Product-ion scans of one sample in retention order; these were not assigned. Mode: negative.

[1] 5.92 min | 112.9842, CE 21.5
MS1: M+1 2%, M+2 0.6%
strong (>30%): 68.9942
medium (5-30%): 112.9842

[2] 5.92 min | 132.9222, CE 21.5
strong (>30%): 115.9193
medium (5-30%): 132.9222 100.9322
weak (<5%): 116.9194

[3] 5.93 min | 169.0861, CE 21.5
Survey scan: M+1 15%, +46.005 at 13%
strong (>30%): 169.0859 125.0959
medium (5-30%): 125.0593 97.0643
weak (<5%): 167.0822 120.0245 58.9154

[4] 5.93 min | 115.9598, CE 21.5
strong (>30%): 99.9243
medium (5-30%): 70.0600
weak (<5%): 115.9616

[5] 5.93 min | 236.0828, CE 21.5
strong (>30%): 178.0401 176.0242 103.9188 71.0753
medium (5-30%): 236.0836 174.0083 145.9300 91.9299 76.9920 59.0330

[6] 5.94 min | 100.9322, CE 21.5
strong (>30%): 100.9322 100.9246 99.9243
weak (<5%): 100.8981

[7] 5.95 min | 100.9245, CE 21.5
strong (>30%): 100.9246
weak (<5%): 83.9295

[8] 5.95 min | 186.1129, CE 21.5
strong (>30%): 186.1127 125.0959
medium (5-30%): 158.8920 142.8969 71.0092
weak (<5%): 139.8883 138.1198 106.1123 99.9244

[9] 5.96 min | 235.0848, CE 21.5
strong (>30%): 235.0835 206.8238 199.8509 190.9279 180.2182 158.9812 146.9581 145.0158 109.9526 103.9188

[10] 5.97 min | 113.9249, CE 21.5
strong (>30%): 113.9249
medium (5-30%): 97.9299 69.9976 68.9943
weak (<5%): 62.9263

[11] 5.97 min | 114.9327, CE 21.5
strong (>30%): 114.9327 99.9243
medium (5-30%): 97.9299 68.9942

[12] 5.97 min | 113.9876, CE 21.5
strong (>30%): 97.9298 69.9976 68.9942
medium (5-30%): 113.9876
weak (<5%): 112.1007

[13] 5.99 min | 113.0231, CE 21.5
strong (>30%): 68.9942

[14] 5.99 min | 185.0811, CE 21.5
strong (>30%): 185.0811 156.8937 141.0909 140.8988
medium (5-30%): 156.9575 139.8884 125.0952 123.0805 109.0515 99.9243 74.9327 59.0125

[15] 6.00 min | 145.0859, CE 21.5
strong (>30%): 115.9194 100.9322
medium (5-30%): 116.9195 101.9324 99.9243
weak (<5%): 116.9272 71.0234

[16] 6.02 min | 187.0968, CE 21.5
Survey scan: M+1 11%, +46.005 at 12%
strong (>30%): 187.0968 125.0959
medium (5-30%): 159.8925 158.8922 143.8977
weak (<5%): 169.0854 143.0698 142.8972 130.1031 116.9272 113.9248 99.9242 98.9376 59.0122

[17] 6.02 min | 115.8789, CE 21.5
strong (>30%): 99.9243
medium (5-30%): 115.8778

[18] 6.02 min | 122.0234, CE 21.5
strong (>30%): 122.0232 94.0283
medium (5-30%): 66.8968

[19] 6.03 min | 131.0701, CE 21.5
strong (>30%): 113.9249 99.9244
medium (5-30%): 131.0700 98.9377 87.0436
weak (<5%): 61.9432 58.9332

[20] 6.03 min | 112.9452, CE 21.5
strong (>30%): 68.9942

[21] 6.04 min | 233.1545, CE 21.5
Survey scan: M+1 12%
strong (>30%): 233.1542
weak (<5%): 205.8198 188.9419 153.0039 148.9278 135.0670 83.0486

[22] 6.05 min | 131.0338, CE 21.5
strong (>30%): 113.9249 99.9244 87.0437
medium (5-30%): 131.0334 98.9374 85.0644

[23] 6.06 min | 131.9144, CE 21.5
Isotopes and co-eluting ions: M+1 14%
strong (>30%): 115.9194
medium (5-30%): 100.9322 99.9243

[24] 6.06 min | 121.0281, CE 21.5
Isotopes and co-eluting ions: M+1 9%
strong (>30%): 121.0282
weak (<5%): 103.0286 94.0282

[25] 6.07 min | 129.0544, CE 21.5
strong (>30%): 99.9242 85.0278
medium (5-30%): 87.0564 61.0891

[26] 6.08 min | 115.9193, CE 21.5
strong (>30%): 115.9194
medium (5-30%): 99.9243
weak (<5%): 100.9244

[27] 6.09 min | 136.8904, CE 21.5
strong (>30%): 136.8905
medium (5-30%): 93.0329
weak (<5%): 135.1763 99.9241 61.0802

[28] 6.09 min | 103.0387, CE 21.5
strong (>30%): 103.0386 100.9244 99.9244 57.0331
medium (5-30%): 53.0275

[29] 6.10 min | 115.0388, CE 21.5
strong (>30%): 99.9243
medium (5-30%): 97.9300 68.9942

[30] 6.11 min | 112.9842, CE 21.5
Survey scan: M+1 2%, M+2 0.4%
strong (>30%): 68.9942
medium (5-30%): 112.9842

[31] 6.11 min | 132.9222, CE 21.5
strong (>30%): 115.9193
medium (5-30%): 132.9221 100.9322
weak (<5%): 116.9198

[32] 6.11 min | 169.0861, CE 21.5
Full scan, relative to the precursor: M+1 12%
strong (>30%): 169.0859 125.0959
medium (5-30%): 125.0592 97.0652 71.0487

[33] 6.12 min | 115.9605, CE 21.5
strong (>30%): 99.9243
medium (5-30%): 70.1622

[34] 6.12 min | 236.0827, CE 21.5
strong (>30%): 178.0401 176.0245 103.9187
medium (5-30%): 236.0835 190.9280 174.0085 146.9361 145.9294 103.9300 102.8788 91.9297

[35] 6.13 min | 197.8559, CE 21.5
strong (>30%): 197.8557
medium (5-30%): 70.5021
weak (<5%): 143.4979 115.0169 113.4909 63.7792 50.9014

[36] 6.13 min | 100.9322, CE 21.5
strong (>30%): 100.9322 100.9246 99.9243
weak (<5%): 100.9660 100.9018

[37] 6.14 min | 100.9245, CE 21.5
strong (>30%): 100.9246
weak (<5%): 83.9292 71.0101 71.0059

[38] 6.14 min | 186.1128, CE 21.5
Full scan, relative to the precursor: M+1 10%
strong (>30%): 186.1127 125.0958
medium (5-30%): 158.8920 142.8971
weak (<5%): 175.8282 115.8382 99.9242 61.0043

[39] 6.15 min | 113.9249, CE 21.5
strong (>30%): 113.9249
medium (5-30%): 97.9298 69.9976 68.9942

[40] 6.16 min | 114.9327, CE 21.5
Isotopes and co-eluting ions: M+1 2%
strong (>30%): 114.9327 99.9243
medium (5-30%): 97.9299 70.9011 68.9943

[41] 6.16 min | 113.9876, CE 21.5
strong (>30%): 97.9298 69.9976 68.9942
medium (5-30%): 113.9875

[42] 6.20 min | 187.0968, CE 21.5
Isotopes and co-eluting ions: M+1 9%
strong (>30%): 187.0968 125.0958
medium (5-30%): 159.8929 158.8917 143.8971 113.9249
weak (<5%): 143.0701 142.8968 136.0204 126.0988 116.9268 115.9194 98.9378 97.9299

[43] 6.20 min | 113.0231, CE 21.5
strong (>30%): 68.9942

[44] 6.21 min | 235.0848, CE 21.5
strong (>30%): 199.8504 175.9342 146.9586 145.0151 134.8932 106.9273 103.9191 90.9320 68.9168
medium (5-30%): 86.0048

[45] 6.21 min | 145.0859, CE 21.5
strong (>30%): 115.9193 100.9322
medium (5-30%): 116.9194 99.9243
weak (<5%): 116.9272 101.9323

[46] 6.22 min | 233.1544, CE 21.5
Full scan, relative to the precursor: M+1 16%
strong (>30%): 233.1541
weak (<5%): 188.9418 159.0644 129.0180 93.9793 83.0486 71.0886

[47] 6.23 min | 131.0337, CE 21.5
strong (>30%): 113.9249 99.9244
medium (5-30%): 131.0335 98.9375 87.0437 85.0643
weak (<5%): 113.0234 109.8699 55.9038

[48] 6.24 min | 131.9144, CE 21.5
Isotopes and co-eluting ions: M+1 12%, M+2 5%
strong (>30%): 115.9193
medium (5-30%): 100.9322 99.9242

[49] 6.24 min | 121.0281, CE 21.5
strong (>30%): 121.0282
weak (<5%): 94.0283 74.9586

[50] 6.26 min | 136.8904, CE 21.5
strong (>30%): 136.8905
medium (5-30%): 93.0332 69.8785
weak (<5%): 126.1347 100.0003

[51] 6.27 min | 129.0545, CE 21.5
strong (>30%): 129.0538 99.9243 85.0280 84.9834
medium (5-30%): 53.9926

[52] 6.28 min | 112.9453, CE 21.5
strong (>30%): 68.9942

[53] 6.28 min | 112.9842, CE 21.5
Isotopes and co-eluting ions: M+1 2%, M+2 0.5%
strong (>30%): 68.9942
medium (5-30%): 112.9843

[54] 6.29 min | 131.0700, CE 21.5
strong (>30%): 113.9249 99.9243
medium (5-30%): 131.0697 87.0436 85.0643
weak (<5%): 98.9380

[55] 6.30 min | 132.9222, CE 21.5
strong (>30%): 115.9193
medium (5-30%): 132.9221 100.9321
weak (<5%): 116.9195

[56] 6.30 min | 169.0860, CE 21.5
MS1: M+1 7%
strong (>30%): 169.0860 125.0958
medium (5-30%): 71.0487
weak (<5%): 118.8778 104.1030

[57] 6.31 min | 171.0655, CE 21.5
strong (>30%): 171.0652 127.0753
medium (5-30%): 145.8447 127.1114 114.9321 113.9245

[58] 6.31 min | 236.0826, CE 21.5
strong (>30%): 178.0399 176.0245 174.0085 103.9189
medium (5-30%): 236.0842 190.9268 91.9298 87.9236

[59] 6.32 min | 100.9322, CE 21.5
strong (>30%): 100.9322 100.9246 99.9243
weak (<5%): 100.9644

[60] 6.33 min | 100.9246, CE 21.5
strong (>30%): 100.9321 100.9246 99.9243
weak (<5%): 101.0230 100.9645 100.9024

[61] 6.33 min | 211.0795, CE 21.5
strong (>30%): 211.0792
medium (5-30%): 178.8569 167.1063 116.9284 71.0092
weak (<5%): 116.0495 115.8396 112.9840 75.0411 68.9782

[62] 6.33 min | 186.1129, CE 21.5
strong (>30%): 186.1128 125.0958
medium (5-30%): 158.8916 142.8970
weak (<5%): 115.9190 96.8831 85.9744

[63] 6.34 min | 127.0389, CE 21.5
strong (>30%): 127.0386 83.0484 71.1885 71.1844
medium (5-30%): 73.0832 71.1791 54.7386

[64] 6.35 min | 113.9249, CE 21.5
strong (>30%): 113.9249
medium (5-30%): 97.9299 69.9976 68.9942
weak (<5%): 80.0309 63.9736

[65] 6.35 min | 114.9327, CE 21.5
strong (>30%): 114.9327 99.9243
medium (5-30%): 97.9298 68.9942
weak (<5%): 70.9025 70.8983

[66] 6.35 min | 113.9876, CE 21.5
strong (>30%): 97.9298 70.0143 69.9976 68.9942
medium (5-30%): 113.9875
weak (<5%): 63.0386 57.0171

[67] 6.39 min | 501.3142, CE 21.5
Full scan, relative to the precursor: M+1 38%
strong (>30%): 501.3140
weak (<5%): 383.8066 282.9930 223.8150 176.8547 117.8579

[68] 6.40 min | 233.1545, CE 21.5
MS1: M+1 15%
strong (>30%): 233.1542
weak (<5%): 188.9411 83.0486 58.0870 52.0409

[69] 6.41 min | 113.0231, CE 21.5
strong (>30%): 68.9942

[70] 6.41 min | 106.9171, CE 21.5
strong (>30%): 106.9171 69.1598 69.1556
medium (5-30%): 103.7044 97.2675 95.2719 94.3813 89.9243 70.7171 65.2313 57.8042 50.3155

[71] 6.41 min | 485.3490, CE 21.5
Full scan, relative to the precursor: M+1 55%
strong (>30%): 485.3487 255.2331 247.1201 229.1074 173.0812 111.0804
medium (5-30%): 338.3850 240.0498 236.1200 217.9712 53.9289

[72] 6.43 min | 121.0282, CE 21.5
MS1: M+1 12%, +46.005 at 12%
strong (>30%): 121.0282
weak (<5%): 94.0286 62.0874

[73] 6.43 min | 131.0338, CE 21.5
strong (>30%): 113.9248 99.9244
medium (5-30%): 131.0334 118.9111 98.9378 87.0439 85.0645

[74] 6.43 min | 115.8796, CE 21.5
strong (>30%): 99.9243
medium (5-30%): 70.4248

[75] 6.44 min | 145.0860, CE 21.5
strong (>30%): 115.9194 100.9322
medium (5-30%): 116.9272 116.9195 101.9325 99.9243
weak (<5%): 83.0488

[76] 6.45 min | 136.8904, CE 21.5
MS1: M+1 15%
strong (>30%): 136.8905
medium (5-30%): 93.0329
weak (<5%): 134.9199 64.9831

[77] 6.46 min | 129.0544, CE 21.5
strong (>30%): 129.0541 101.0224 99.9242 85.0280 84.9836 84.9372

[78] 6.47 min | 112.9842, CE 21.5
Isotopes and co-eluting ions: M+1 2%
strong (>30%): 68.9942
medium (5-30%): 112.9842

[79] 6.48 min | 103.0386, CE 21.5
strong (>30%): 103.0386 100.9246 57.0331
medium (5-30%): 99.9246 59.0485

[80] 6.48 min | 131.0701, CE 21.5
strong (>30%): 113.9248 99.9244
medium (5-30%): 131.0703 98.9379 87.0438 85.0645 70.9222 70.9180
weak (<5%): 79.8940

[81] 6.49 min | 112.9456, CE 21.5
strong (>30%): 68.9942

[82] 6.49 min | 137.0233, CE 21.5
strong (>30%): 137.0233 93.0330
medium (5-30%): 105.1149 99.9247 68.9906

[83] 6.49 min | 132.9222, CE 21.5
strong (>30%): 115.9193
medium (5-30%): 132.9221 116.9196 100.9321

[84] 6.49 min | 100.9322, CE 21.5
strong (>30%): 100.9322 100.9246
medium (5-30%): 99.9243
weak (<5%): 100.9650 100.9026 100.8957

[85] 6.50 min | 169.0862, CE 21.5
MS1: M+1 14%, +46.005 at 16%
strong (>30%): 169.0861 125.0959
medium (5-30%): 125.0594
weak (<5%): 137.9582 135.9291 126.0994 103.9600 83.0484

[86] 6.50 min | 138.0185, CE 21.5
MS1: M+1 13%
strong (>30%): 138.0184 70.0615
medium (5-30%): 108.0198 70.0574
weak (<5%): 103.0971 86.8789

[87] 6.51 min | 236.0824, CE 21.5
strong (>30%): 178.0405 176.0242 103.9190
medium (5-30%): 236.0839 174.0089 146.9368 145.9297 91.9295 87.9235

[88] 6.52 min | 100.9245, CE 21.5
strong (>30%): 100.9321 100.9246 99.9243
weak (<5%): 101.0227 100.9655 100.9018

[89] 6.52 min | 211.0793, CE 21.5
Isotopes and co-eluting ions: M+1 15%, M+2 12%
strong (>30%): 211.0793
medium (5-30%): 167.1068 116.9283 71.0082
weak (<5%): 179.8574 178.8583

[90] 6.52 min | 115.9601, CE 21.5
strong (>30%): 99.9243
medium (5-30%): 115.9615

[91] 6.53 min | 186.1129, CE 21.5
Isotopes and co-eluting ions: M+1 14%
strong (>30%): 186.1126 125.0958
medium (5-30%): 158.8923 71.0778
weak (<5%): 169.0877 142.8971 115.9190 99.9243 78.0988 56.0245 52.9329

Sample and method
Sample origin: Solanum lycopersicum
Mass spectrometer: Thermo Q Exactive Plus Orbitrap
This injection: extract: isopropanol/chloroform/methanol lipid extraction; material: roots; strain: Moneymaker; treatment: hypoxia (48 h waterlogging); method: C30 reversed phase, negative mode; chromatography: Reversed phase; Thermo Accucore C30 (150 x 2.1mm,2.6um)
Title: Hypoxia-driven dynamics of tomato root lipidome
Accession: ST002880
